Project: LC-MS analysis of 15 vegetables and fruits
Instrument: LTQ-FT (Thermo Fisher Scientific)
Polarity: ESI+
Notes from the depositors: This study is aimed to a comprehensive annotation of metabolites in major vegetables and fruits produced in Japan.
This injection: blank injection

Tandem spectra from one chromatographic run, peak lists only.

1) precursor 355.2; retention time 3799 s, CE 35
m_z <- c(175.0, 201.1, 239.2, 255.3, 261.2, 267.0, 295.3, 309.3, 313.7, 319.2, 327.3, 331.7, 337.3, 346.1)
h <- c(2, 2, 4, 2, 2, 4, 3, 2, 46, 5, 4, 5, 100, 2)

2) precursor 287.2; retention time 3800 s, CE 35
m_z <- c(161.0, 163.1, 173.2, 187.0, 190.7, 199.1, 213.0, 223.1, 229.2, 231.3, 241.1, 245.2, 251.2, 255.2, 259.5, 269.2, 270.2, 287.2)
h <- c(5, 5, 9, 6, 4, 6, 5, 5, 4, 5, 5, 10, 6, 22, 5, 100, 5, 5)

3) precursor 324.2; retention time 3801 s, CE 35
m_z <- c(212.1, 268.1)
h <- c(3, 100)

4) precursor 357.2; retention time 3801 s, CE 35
m_z <- c(227.1, 245.4, 311.2, 315.7, 321.3, 339.2)
h <- c(2, 2, 3, 4, 12, 100)

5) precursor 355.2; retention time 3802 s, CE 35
m_z <- c(147.1, 173.0, 267.0, 282.4, 295.3, 309.1, 313.7, 314.5, 319.1, 327.2, 331.7, 337.2)
h <- c(2, 2, 2, 3, 3, 3, 49, 4, 2, 9, 6, 100)

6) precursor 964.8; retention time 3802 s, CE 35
m_z <- c(651.5, 667.4, 683.7, 713.3, 734.1, 904.3, 911.0, 947.3)
h <- c(87, 100, 83, 40, 54, 44, 67, 24)

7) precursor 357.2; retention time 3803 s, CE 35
m_z <- c(245.3, 263.2, 283.2, 297.2, 315.3, 315.9, 321.3, 339.3)
h <- c(3, 3, 2, 2, 2, 4, 16, 100)

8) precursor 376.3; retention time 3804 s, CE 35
m_z <- c(122.8, 150.8, 155.1, 179.2, 243.1, 305.4, 308.4, 313.1, 316.8, 327.2, 331.3, 334.9, 340.5, 341.3, 348.3, 349.2, 358.2, 359.1)
h <- c(18, 10, 10, 10, 11, 21, 19, 24, 20, 68, 40, 33, 18, 52, 13, 14, 100, 78)

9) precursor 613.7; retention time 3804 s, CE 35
m_z <- c(178.9, 221.0, 265.2, 305.5, 307.6, 341.1, 349.6, 371.1, 409.2, 425.5, 455.2, 465.1, 525.4, 567.4, 572.0, 595.1, 596.1, 611.7)
h <- c(31, 32, 23, 53, 97, 33, 36, 33, 22, 22, 36, 24, 22, 31, 28, 100, 84, 23)

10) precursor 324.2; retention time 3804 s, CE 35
m_z <- c(211.1, 213.1, 247.2, 267.0, 268.1, 269.2, 289.3, 307.1, 308.4)
h <- c(2, 4, 4, 5, 43, 100, 5, 25, 2)

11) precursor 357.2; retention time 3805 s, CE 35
m_z <- c(245.1, 263.0, 315.8, 321.2, 339.3)
h <- c(3, 2, 5, 10, 100)

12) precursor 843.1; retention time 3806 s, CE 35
m_z <- c(395.1, 561.5, 591.6, 661.3, 679.1, 689.1, 743.6, 752.2, 788.4, 796.6, 799.0, 820.5, 824.5, 825.3)
h <- c(30, 17, 51, 52, 74, 50, 36, 43, 13, 100, 15, 16, 99, 41)

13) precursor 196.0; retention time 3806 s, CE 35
m_z <- c(89.9, 126.1, 127.9, 136.1, 137.0, 138.1, 139.0, 151.8, 154.9, 161.2, 164.0, 165.1, 168.1, 175.4, 178.0, 179.0, 184.1, 187.0)
h <- c(4, 3, 3, 7, 3, 14, 23, 9, 100, 6, 6, 3, 4, 12, 20, 14, 18, 9)

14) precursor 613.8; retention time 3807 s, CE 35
m_z <- c(221.0, 265.2, 299.4, 305.6, 306.7, 307.4, 308.3, 309.2, 349.5, 415.3, 455.1, 521.7, 567.3, 582.0, 595.1, 596.2, 601.3, 604.1)
h <- c(34, 47, 62, 65, 58, 80, 22, 22, 97, 73, 70, 22, 27, 35, 67, 100, 79, 45)

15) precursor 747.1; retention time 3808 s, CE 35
m_z <- c(244.0, 265.0, 309.3, 357.2, 398.3, 447.0, 458.8, 493.3, 501.4, 506.3, 553.1, 587.3, 701.1, 702.1, 711.3, 728.9, 729.8, 731.0)
h <- c(26, 18, 37, 16, 26, 36, 23, 95, 47, 17, 16, 49, 14, 21, 24, 100, 44, 32)

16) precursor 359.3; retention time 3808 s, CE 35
m_z <- c(241.1, 244.9, 251.2, 260.9, 265.2, 275.9, 296.4, 299.5, 313.0, 315.6, 317.8, 323.2, 336.0, 341.1, 344.3)
h <- c(4, 3, 8, 4, 4, 2, 3, 4, 10, 4, 8, 12, 3, 100, 4)

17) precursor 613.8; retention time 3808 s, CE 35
m_z <- c(223.5, 292.8, 297.4, 305.2, 306.1, 307.3, 308.4, 356.4, 445.5, 453.5, 455.1, 484.5, 493.1, 568.0, 577.1, 595.3, 596.1, 613.7)
h <- c(28, 25, 20, 46, 25, 100, 89, 22, 20, 42, 85, 19, 24, 21, 39, 51, 23, 31)

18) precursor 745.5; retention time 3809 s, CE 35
m_z <- c(397.4, 420.3, 463.3, 477.2, 510.3, 549.2, 564.8, 587.3, 646.8, 658.3, 694.8, 715.8, 717.9, 724.0, 726.3, 727.3, 734.8, 745.6)
h <- c(44, 49, 50, 37, 27, 37, 38, 94, 27, 33, 79, 46, 38, 100, 68, 73, 53, 75)

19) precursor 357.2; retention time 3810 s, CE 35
m_z <- c(123.1, 149.1, 150.9, 247.2, 250.9, 271.3, 275.2, 276.1, 298.6, 313.1, 315.8, 317.1, 318.0, 319.2, 323.3, 331.0, 339.1, 341.2)
h <- c(2, 2, 2, 2, 2, 3, 2, 4, 3, 4, 3, 4, 3, 3, 12, 4, 2, 100)

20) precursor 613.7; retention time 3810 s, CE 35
m_z <- c(268.6, 306.2, 307.3, 349.2, 352.9, 357.9, 367.2, 371.1, 427.3, 473.5, 537.2, 577.7, 593.3, 595.3, 598.2, 604.3, 605.1, 613.6)
h <- c(41, 52, 37, 100, 33, 22, 26, 25, 21, 22, 22, 22, 28, 85, 21, 58, 24, 30)

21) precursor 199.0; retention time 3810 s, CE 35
m_z <- c(68.9, 78.8, 80.9, 82.8, 83.9, 85.9, 92.9, 95.0, 96.9, 100.0, 107.0, 111.0, 114.0, 121.0, 157.9, 163.0, 180.4, 181.1)
h <- c(55, 20, 44, 100, 22, 23, 49, 39, 92, 33, 47, 70, 21, 47, 57, 27, 21, 44)

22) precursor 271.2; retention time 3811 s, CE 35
m_z <- c(94.9, 122.9, 142.8, 147.0, 157.0, 161.0, 171.1, 173.1, 183.1, 187.0, 197.1, 201.1, 211.2, 229.1, 234.9, 253.1, 254.1, 271.1)
h <- c(4, 5, 3, 11, 3, 3, 3, 5, 4, 4, 5, 5, 5, 9, 11, 100, 5, 4)

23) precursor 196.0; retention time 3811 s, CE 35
m_z <- c(83.4, 84.0, 90.0, 96.0, 128.1, 133.0, 133.8, 135.9, 138.0, 139.1, 139.7, 154.8, 168.1, 173.0, 175.4, 177.9, 178.8, 186.0)
h <- c(3, 4, 5, 4, 3, 3, 2, 3, 11, 23, 3, 100, 16, 4, 10, 10, 4, 3)

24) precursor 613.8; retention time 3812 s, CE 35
m_z <- c(253.0, 306.4, 309.0, 309.6, 349.2, 352.8, 357.5, 399.4, 415.4, 425.5, 426.1, 455.2, 473.1, 553.2, 567.7, 595.3, 596.2, 613.7)
h <- c(27, 31, 50, 19, 50, 20, 20, 23, 28, 22, 23, 84, 49, 26, 100, 92, 93, 48)

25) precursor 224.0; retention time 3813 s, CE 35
m_z <- c(180.1, 182.9, 201.0, 206.1, 207.0, 208.0)
h <- c(2, 100, 5, 2, 8, 9)

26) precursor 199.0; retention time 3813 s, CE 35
m_z <- c(68.9, 70.9, 71.9, 80.8, 82.9, 92.9, 94.9, 97.0, 100.0, 106.9, 110.9, 114.0, 121.0, 125.0, 128.1, 158.0, 163.1, 181.0)
h <- c(41, 23, 22, 45, 100, 36, 49, 86, 24, 47, 59, 38, 52, 23, 33, 48, 27, 42)

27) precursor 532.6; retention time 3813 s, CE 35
m_z <- c(179.2, 255.4, 282.4, 283.3, 308.2, 320.0, 349.1, 421.1, 463.0, 486.0, 487.4, 488.3, 491.2, 497.1, 501.9, 514.5, 515.2, 532.6)
h <- c(6, 7, 100, 25, 8, 7, 6, 10, 12, 19, 11, 10, 6, 8, 6, 25, 42, 21)

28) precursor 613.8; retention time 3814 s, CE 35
m_z <- c(233.1, 306.4, 307.3, 309.3, 349.6, 353.0, 368.8, 377.1, 404.4, 415.2, 455.2, 481.1, 555.5, 577.1, 578.0, 595.3, 596.3, 606.6)
h <- c(16, 42, 77, 56, 49, 28, 20, 30, 19, 34, 40, 17, 49, 19, 36, 100, 57, 22)

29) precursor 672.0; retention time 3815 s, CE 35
m_z <- c(249.0, 265.1, 390.5, 415.1, 454.7, 455.4, 513.0, 516.3, 531.4, 587.4, 614.2, 621.8, 625.7, 628.5, 635.0, 639.3, 643.3, 653.7)
h <- c(39, 40, 19, 58, 21, 25, 32, 26, 23, 24, 41, 48, 100, 29, 35, 29, 23, 59)

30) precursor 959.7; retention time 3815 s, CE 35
m_z <- c(902.5, 904.3, 916.0, 916.8, 917.6, 918.4, 920.6, 938.5, 939.3, 943.6)
h <- c(47, 58, 77, 76, 58, 41, 100, 62, 94, 72)
